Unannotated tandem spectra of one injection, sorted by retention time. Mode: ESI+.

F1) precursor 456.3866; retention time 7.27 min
# m/z	Abundance
439.250	492
438.178	105
437.232	361
421.173	125
419.256	159
205.044	66
204.051	999
186.075	207
168.047	141
138.080	320

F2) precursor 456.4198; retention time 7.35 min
# m/z	Abundance
439.267	749
438.203	271
437.255	999
421.276	345
419.239	291
409.247	130
403.216	124
381.186	115
281.125	116
204.090	454

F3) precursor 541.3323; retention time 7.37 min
# m/z	Abundance
524.293	282
523.218	669
505.186	280
487.203	122
485.219	126
449.232	127
319.140	999
279.114	165
243.145	100
219.097	259

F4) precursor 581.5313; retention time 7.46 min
# m/z	Abundance
524.268	54
523.264	188
360.159	62
359.128	405
320.115	232
319.123	999
318.135	53
317.148	290
301.211	41
285.136	56

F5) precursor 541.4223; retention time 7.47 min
# m/z	Abundance
524.326	244
523.246	999
505.207	574
487.242	306
486.208	265
485.231	704
469.265	273
319.166	727
279.111	202
243.120	218

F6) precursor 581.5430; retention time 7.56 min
# m/z	Abundance
565.217	221
564.214	230
563.190	513
359.158	201
320.124	173
319.121	999
317.104	147
299.151	130
297.112	939
269.152	122

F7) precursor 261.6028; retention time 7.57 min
# m/z	Abundance
244.087	52
243.090	999
217.114	41
205.077	596
201.039	54
189.118	61
187.030	119
173.106	69

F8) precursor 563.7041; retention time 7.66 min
# m/z	Abundance
547.246	260
546.192	304
545.242	600
507.212	456
506.252	294
505.248	999
491.124	199
343.150	260
341.143	203
301.114	572

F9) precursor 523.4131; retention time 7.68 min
# m/z	Abundance
507.191	81
506.240	239
505.228	999
503.233	106
488.230	147
487.259	314
469.250	67
449.228	94
441.284	73
261.132	92

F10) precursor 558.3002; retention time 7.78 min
# m/z	Abundance
541.216	364
523.227	348
505.214	251
281.110	462
280.732	146
264.079	132
263.120	739
261.120	999
245.112	210
243.150	148

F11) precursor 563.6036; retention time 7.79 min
# m/z	Abundance
545.195	283
535.222	859
505.218	848
303.154	356
302.095	329
301.088	999
299.091	292
287.110	626
285.133	488
244.044	456

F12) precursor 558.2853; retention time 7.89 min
# m/z	Abundance
541.223	373
540.222	275
539.266	787
523.253	566
522.214	377
521.215	999
505.223	282
281.146	322
263.096	352
261.130	795

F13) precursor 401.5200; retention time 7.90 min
# m/z	Abundance
384.241	399
383.175	437
382.237	395
372.237	999
365.172	342
357.157	872
345.207	338
341.122	367
340.218	385
327.119	362

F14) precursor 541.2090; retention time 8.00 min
# m/z	Abundance
524.229	303
523.231	999
521.240	355
507.244	370
505.251	487
489.203	309
485.252	232
319.140	528
261.113	540
243.120	315

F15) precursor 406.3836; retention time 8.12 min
# m/z	Abundance
364.096	66
350.019	62
278.080	174
277.100	999
261.072	49
221.049	296

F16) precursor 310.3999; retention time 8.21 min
# m/z	Abundance
293.184	149
292.195	999
274.208	547
215.168	168
191.156	152
180.113	156
168.082	143
166.089	119
152.119	114
150.110	129

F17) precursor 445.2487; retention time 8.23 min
# m/z	Abundance
436.682	58
427.234	227
426.282	46
425.252	159
409.158	62
387.094	51
229.159	106
228.120	999
200.093	260
172.111	49

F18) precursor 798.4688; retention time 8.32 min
# m/z	Abundance
560.133	203
529.990	114
428.067	339
427.060	999
426.105	265
320.064	465
310.077	292
296.065	989
294.088	165
292.133	117

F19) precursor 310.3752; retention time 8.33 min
# m/z	Abundance
293.179	123
292.214	999
291.146	180
274.213	464
240.004	153
191.234	136
180.120	141
178.155	137
176.088	130
152.120	149

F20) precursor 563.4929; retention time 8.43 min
# m/z	Abundance
547.146	99
546.251	257
545.183	999
535.272	56
507.223	57
505.237	67
494.159	172
303.131	92
301.103	82
285.135	66

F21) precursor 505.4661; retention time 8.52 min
# m/z	Abundance
489.237	431
488.187	265
487.233	999
486.259	306
471.171	124
469.223	313
451.205	168
435.227	107
283.118	130
259.117	103

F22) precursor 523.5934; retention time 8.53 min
# m/z	Abundance
507.221	363
506.118	200
505.232	999
504.214	346
487.233	381
486.256	228
469.213	258
453.176	230
301.109	291
243.113	197

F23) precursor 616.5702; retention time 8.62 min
# m/z	Abundance
599.259	238
598.240	999
417.205	278
416.867	73
399.165	141
200.125	300
182.134	110

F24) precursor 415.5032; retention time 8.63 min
# m/z	Abundance
399.254	93
397.163	99
345.106	177
295.035	286
276.963	80
258.918	83
247.101	123
200.105	182
119.119	999
115.051	70

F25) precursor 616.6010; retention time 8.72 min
# m/z	Abundance
600.142	40
599.247	239
598.222	999
597.286	57
418.202	46
417.146	307
399.195	110
200.105	211
182.169	112
172.136	53

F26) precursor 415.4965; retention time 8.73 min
# m/z	Abundance
397.106	193
345.125	205
295.063	283
285.215	140
279.126	79
277.074	127
247.094	87
133.099	218
120.089	79
119.124	999

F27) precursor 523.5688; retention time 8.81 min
# m/z	Abundance
507.256	320
506.245	334
505.247	999
487.226	226
301.085	211
261.125	428
259.123	241
255.186	137
243.070	309
171.109	139

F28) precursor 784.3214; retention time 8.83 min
# m/z	Abundance
766.222	512
546.250	135
544.293	198
414.084	618
413.080	381
412.093	129
369.112	134
368.073	999
350.117	381
324.120	142

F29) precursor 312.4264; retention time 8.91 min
# m/z	Abundance
295.268	201
294.256	999
252.253	308
235.193	81
234.225	450
218.223	47
217.204	213
205.191	87
135.173	77
105.095	112

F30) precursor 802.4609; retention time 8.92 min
# m/z	Abundance
701.210	186
700.208	999
698.216	68
682.080	111
598.236	145
593.173	85
592.213	58
588.256	57
322.107	88
320.083	75

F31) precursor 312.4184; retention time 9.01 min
# m/z	Abundance
295.228	100
294.207	999
267.217	43
252.229	290
234.206	407
223.200	42
217.229	197
135.063	62
119.083	49
105.110	68

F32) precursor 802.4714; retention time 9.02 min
# m/z	Abundance
785.409	184
784.340	219
783.416	329
782.307	321
701.205	275
700.221	999
699.231	135
698.269	200
682.243	156
539.226	165

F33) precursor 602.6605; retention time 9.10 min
# m/z	Abundance
585.278	165
584.301	521
575.293	185
574.333	999
558.309	58
557.292	277
531.230	70
391.185	160
363.186	75
346.176	71

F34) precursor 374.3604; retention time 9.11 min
# m/z	Abundance
358.105	412
357.043	936
339.147	999
321.168	539
301.898	488
277.197	609
269.272	258
224.178	281
223.104	257
183.218	352

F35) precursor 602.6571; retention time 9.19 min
# m/z	Abundance
585.270	163
584.306	601
575.340	298
574.354	999
558.322	123
557.286	280
429.290	95
391.175	195
363.165	95
346.150	74

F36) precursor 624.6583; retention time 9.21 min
# m/z	Abundance
607.243	118
606.273	325
598.297	75
597.297	304
596.333	999
580.257	65
540.320	71
539.217	70
433.255	77
385.155	61

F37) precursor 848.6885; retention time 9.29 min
# m/z	Abundance
830.285	380
829.232	584
827.236	368
812.231	325
811.225	600
810.245	311
809.258	408
794.232	270
491.226	308
382.181	999

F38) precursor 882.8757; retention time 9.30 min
# m/z	Abundance
864.403	182
586.303	328
543.183	284
525.214	411
501.252	196
383.158	215
382.160	999
364.144	190
297.098	164
269.143	189

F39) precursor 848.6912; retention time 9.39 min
# m/z	Abundance
831.521	68
831.271	69
830.486	999
829.302	147
828.303	82
812.219	74
811.223	154
810.253	76
794.169	61
382.204	75

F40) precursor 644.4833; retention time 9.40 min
# m/z	Abundance
627.256	227
626.904	53
626.238	999
625.159	78
446.014	53
445.234	283
427.276	130
399.144	62
210.139	56
200.082	267

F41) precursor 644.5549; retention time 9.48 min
# m/z	Abundance
627.314	325
626.236	999
625.200	123
530.312	92
445.191	294
427.255	149
399.193	87
369.294	79
210.179	102
200.127	243

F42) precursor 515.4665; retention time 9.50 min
# m/z	Abundance
494.829	499
494.010	764
493.343	574
493.030	583
492.594	550
492.305	511
474.079	688
455.251	579
437.271	999
419.278	780

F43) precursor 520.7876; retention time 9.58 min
# m/z	Abundance
505.298	237
503.320	256
502.274	869
487.226	337
474.315	198
441.255	160
434.187	181
433.158	374
349.164	522
184.079	999

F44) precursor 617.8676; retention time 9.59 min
# m/z	Abundance
602.187	201
601.205	999
600.295	85
599.343	118
598.337	176
588.362	262
571.374	67
529.158	239
401.159	108
201.099	84

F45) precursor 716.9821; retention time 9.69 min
# m/z	Abundance
414.691	43
360.155	41
359.178	999
341.136	41
313.175	358
297.144	182
295.180	161

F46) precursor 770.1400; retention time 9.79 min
# m/z	Abundance
726.158	412
680.224	382
664.188	563
654.330	302
636.264	288
602.210	229
558.261	285
386.131	999
370.120	322
306.097	541

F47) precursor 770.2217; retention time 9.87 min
# m/z	Abundance
726.112	357
724.159	342
680.259	377
664.170	601
654.285	416
602.246	457
558.244	339
386.146	999
370.147	363
306.140	712

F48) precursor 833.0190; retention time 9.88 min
# m/z	Abundance
816.352	241
815.994	106
815.349	897
814.603	112
798.411	353
797.398	999
617.279	136
616.262	691
598.255	337
417.056	114

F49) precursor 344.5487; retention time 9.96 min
# m/z	Abundance
327.282	59
326.295	211
285.275	51
284.293	201
267.275	186
266.300	999

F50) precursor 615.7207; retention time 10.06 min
# m/z	Abundance
600.260	49
599.210	461
598.272	999
417.193	57
182.053	59

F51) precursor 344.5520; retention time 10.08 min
# m/z	Abundance
327.267	92
326.270	298
285.297	96
284.274	808
267.273	166
266.307	999
255.305	44

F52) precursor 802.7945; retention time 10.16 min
# m/z	Abundance
689.369	162
539.268	109
538.320	426
478.249	128
477.263	660
425.260	82
364.220	72
351.202	150
350.198	999
265.128	67

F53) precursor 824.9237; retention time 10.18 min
# m/z	Abundance
798.474	145
797.473	425
796.513	999
725.405	73
711.377	58
683.454	49
641.311	67
640.304	160
594.358	71

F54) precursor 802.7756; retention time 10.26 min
# m/z	Abundance
785.363	130
784.365	234
783.393	660
689.351	137
538.327	453
478.296	128
477.232	463
425.306	94
351.203	186
350.188	999

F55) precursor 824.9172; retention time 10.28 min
# m/z	Abundance
798.501	103
797.475	550
796.534	999
725.361	51
711.382	73
683.400	46
679.389	55
640.298	175
595.356	55
594.310	77

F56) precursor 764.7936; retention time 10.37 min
# m/z	Abundance
736.547	109
651.390	361
580.324	212
524.325	803
453.324	542
439.342	276
411.270	125
340.151	127
326.212	999
241.176	115

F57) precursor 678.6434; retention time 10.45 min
# m/z	Abundance
565.253	61
564.253	233
563.259	890
499.224	45
404.219	74
403.234	222
402.217	999
275.087	227
269.182	150

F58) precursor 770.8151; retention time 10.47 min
# m/z	Abundance
643.349	69
547.310	111
530.299	373
529.313	68
496.325	101
402.218	104
370.279	175
369.242	999
242.160	152
224.150	418

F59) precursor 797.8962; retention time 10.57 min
# m/z	Abundance
769.408	133
599.273	292
598.276	999
597.834	141
570.255	215
418.021	82
417.247	357
416.759	137
400.196	145
399.210	314

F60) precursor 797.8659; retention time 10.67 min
# m/z	Abundance
778.490	113
769.399	134
616.286	96
599.216	122
598.193	999
570.315	257
418.173	74
417.157	370
399.167	265
272.122	91

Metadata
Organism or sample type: Fungi
Mass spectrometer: amaZon X
Preparation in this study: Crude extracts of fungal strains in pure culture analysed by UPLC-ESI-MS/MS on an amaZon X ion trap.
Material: crude extract of pure fungal culture
Method: UPLC-ESI-MS/MS, amaZon X
Setting: root endosphere isolate
Dataset: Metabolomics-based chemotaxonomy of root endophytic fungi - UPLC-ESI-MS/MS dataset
